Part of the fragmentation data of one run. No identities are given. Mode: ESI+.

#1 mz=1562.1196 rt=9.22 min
vs (>70%): 184.074
w (<10%): 125.000 780.552 782.571

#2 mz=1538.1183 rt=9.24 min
vs (>70%): 184.073
w (<10%): 125.000 756.551 782.567

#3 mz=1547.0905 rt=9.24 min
vs (>70%): 184.073
w (<10%): 125.000 185.077 214.913 782.570 783.571

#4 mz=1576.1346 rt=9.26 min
vs (>70%): 184.073
w (<10%): 125.000 782.570 794.571

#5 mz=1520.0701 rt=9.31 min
vs (>70%): 184.073
w (<10%): 125.000 756.556 782.582

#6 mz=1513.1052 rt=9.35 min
vs (>70%): 184.073
w (<10%): 125.000 185.077 756.553 757.557

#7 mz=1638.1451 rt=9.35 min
vs (>70%): 184.073
w (<10%): 125.000 806.568 832.586

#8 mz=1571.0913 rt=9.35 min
vs (>70%): 184.073
w (<10%): 125.000 185.077 806.570 807.573

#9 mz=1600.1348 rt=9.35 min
vs (>70%): 184.073
w (<10%): 125.000 198.089 794.571 806.569

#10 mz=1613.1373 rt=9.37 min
vs (>70%): 184.074
w (<10%): 125.000 185.077 806.571 807.575

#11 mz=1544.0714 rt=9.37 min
vs (>70%): 184.073
w (<10%): 125.000 806.569

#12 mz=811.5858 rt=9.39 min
vs (>70%): 184.073
s (30-70%): 185.077 186.078
m (10-30%): 86.097
w (<10%): 60.081 87.100 125.000 187.081 188.082

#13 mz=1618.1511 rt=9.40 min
vs (>70%): 184.074
m (10-30%): 185.077 186.078
w (<10%): 125.000 187.081 808.580 809.583 810.587

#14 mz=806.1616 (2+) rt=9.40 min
vs (>70%): 184.074
w (<10%): 125.000

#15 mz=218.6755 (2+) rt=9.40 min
vs (>70%): 60.641
s (30-70%): 60.203 61.301 61.655 64.064 65.063 66.072 88.595 89.614 130.818 173.133 182.828 191.402

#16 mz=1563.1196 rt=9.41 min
vs (>70%): 184.073
w (<10%): 125.000 185.077 756.553 806.570 807.574

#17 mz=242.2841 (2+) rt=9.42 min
vs (>70%): 242.284
w (<10%): 142.159 184.206 186.222

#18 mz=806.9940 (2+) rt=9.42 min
vs (>70%): 184.073
w (<10%): 125.000

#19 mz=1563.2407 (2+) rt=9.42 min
vs (>70%): 184.073
w (<10%): 125.000 185.077 756.553 807.572

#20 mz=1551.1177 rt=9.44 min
vs (>70%): 184.073
w (<10%): 125.000 185.077 744.553 806.569 807.570

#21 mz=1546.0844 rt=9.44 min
vs (>70%): 184.073
w (<10%): 125.000 806.570

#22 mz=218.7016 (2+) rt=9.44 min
vs (>70%): 60.996
s (30-70%): 58.284 61.463 74.115 75.410 96.832 205.667 210.541

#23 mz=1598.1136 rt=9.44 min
vs (>70%): 184.073
w (<10%): 125.000 185.077

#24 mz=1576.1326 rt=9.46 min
vs (>70%): 184.074
w (<10%): 125.000 770.570 806.570

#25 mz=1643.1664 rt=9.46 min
vs (>70%): 184.074
m (10-30%): 185.077 186.078
w (<10%): 125.000 198.089

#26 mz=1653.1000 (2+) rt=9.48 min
vs (>70%): 550.329 1249.818 1653.094
s (30-70%): 478.329 1250.318
m (10-30%): 479.332 504.345 551.332 623.504 728.241 860.488 1236.809 1237.311 1249.314 1250.806
w (<10%): 383.167 820.584 1236.322

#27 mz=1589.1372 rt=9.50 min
vs (>70%): 184.073
w (<10%): 125.000 185.077

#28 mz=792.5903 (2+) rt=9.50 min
vs (>70%): 184.073
w (<10%): 72.082 86.097 95.086 125.000 146.982 170.058 609.484 623.507

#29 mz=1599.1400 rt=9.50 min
vs (>70%): 184.073
w (<10%): 125.000 185.077 198.089 550.329 806.573 807.573

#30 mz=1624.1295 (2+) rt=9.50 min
vs (>70%): 550.330 1624.111
s (30-70%): 478.330 1220.833 1221.336
m (10-30%): 479.333 551.333 623.504 820.586 828.542 829.548 832.586 1092.719 1093.218 1220.352 1221.829
w (<10%): 769.471 792.587

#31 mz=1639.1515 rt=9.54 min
vs (>70%): 184.073
w (<10%): 125.000 185.077 198.089 832.585

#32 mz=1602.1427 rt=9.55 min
vs (>70%): 184.073
w (<10%): 125.000 185.077

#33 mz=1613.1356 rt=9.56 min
vs (>70%): 184.073
w (<10%): 125.000 185.077 806.568 807.577

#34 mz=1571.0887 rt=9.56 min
vs (>70%): 184.074
w (<10%): 125.000 185.077 806.570 807.574

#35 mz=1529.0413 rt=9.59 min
vs (>70%): 623.503 624.507
w (<10%): 107.086 109.101 117.070 119.086 123.117 129.070 131.086 133.101 145.101 159.117 239.237 313.273 354.279 385.274

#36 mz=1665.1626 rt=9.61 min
vs (>70%): 184.073
w (<10%): 125.000 185.077

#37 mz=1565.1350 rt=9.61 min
vs (>70%): 184.073
w (<10%): 125.000 185.077 782.569 783.573

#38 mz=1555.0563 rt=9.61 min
vs (>70%): 623.504 624.507 649.519 650.522
m (10-30%): 131.086 184.074
w (<10%): 107.086 109.101 117.070 119.086 121.101 133.101 135.117 145.102 313.274 339.289 354.277 385.273

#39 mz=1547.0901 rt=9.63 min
vs (>70%): 184.074
w (<10%): 125.000 185.077 782.570 783.571

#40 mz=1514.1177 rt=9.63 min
vs (>70%): 184.074
w (<10%): 125.000 732.554 782.571

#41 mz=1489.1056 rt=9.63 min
vs (>70%): 184.074
w (<10%): 125.000 185.077 706.540 707.542 782.569 783.573

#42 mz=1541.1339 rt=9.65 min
vs (>70%): 184.073
w (<10%): 125.000 185.077

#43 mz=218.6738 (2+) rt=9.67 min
vs (>70%): 60.994
s (30-70%): 84.379 87.559 92.253 106.933 226.880

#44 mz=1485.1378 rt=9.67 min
vs (>70%): 184.073
w (<10%): 125.000 782.570

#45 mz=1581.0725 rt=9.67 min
vs (>70%): 649.519 650.523
m (10-30%): 184.074
w (<10%): 109.102 117.070 119.086 121.102 131.086 133.101 135.117 145.101 159.117 265.254 339.289 354.279

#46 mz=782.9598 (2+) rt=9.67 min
vs (>70%): 184.073
w (<10%): 125.000

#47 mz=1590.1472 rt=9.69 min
vs (>70%): 184.073
w (<10%): 125.000 782.570 808.584

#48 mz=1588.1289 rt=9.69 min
vs (>70%): 184.073
w (<10%): 125.000 782.573 806.567

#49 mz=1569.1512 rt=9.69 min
vs (>70%): 184.073
m (10-30%): 185.077 186.078
w (<10%): 125.000 187.081 784.575 785.579

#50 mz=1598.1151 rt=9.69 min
vs (>70%): 184.073
w (<10%): 125.000 808.585

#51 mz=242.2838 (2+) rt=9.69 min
vs (>70%): 242.284
w (<10%): 142.159 184.206 186.222

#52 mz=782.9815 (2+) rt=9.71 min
vs (>70%): 184.073
w (<10%): 125.000

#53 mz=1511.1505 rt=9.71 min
vs (>70%): 184.073
w (<10%): 125.000 808.585

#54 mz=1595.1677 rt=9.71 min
vs (>70%): 184.073
m (10-30%): 185.077 186.078
w (<10%): 125.000 621.485 622.489

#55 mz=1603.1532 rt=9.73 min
vs (>70%): 184.074
w (<10%): 125.000 185.077 198.090 782.572 821.587

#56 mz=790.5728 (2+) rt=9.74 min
vs (>70%): 649.521
s (30-70%): 184.074
m (10-30%): 55.055 67.055 69.071 79.055 81.071 83.086 91.055 93.071 95.086 97.102 109.102 121.102 131.086 135.118 339.289
w (<10%): 119.086

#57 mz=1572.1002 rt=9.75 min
vs (>70%): 184.074
w (<10%): 125.000 782.570 808.582

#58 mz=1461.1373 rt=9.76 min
vs (>70%): 184.074
w (<10%): 125.000 758.571

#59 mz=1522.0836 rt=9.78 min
vs (>70%): 184.073
w (<10%): 125.000 185.077 186.078 758.568

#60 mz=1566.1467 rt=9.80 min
vs (>70%): 184.073
w (<10%): 125.000 758.572 808.586

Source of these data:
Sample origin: Mus musculus
Mass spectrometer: Thermo Q Exactive HF-X Orbitrap
Strain: C57BL/6J
Extract: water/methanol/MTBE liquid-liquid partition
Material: liver
Genotype: wild type
Method: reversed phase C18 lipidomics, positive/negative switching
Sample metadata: experimental factor(s): p53 +/+
Title: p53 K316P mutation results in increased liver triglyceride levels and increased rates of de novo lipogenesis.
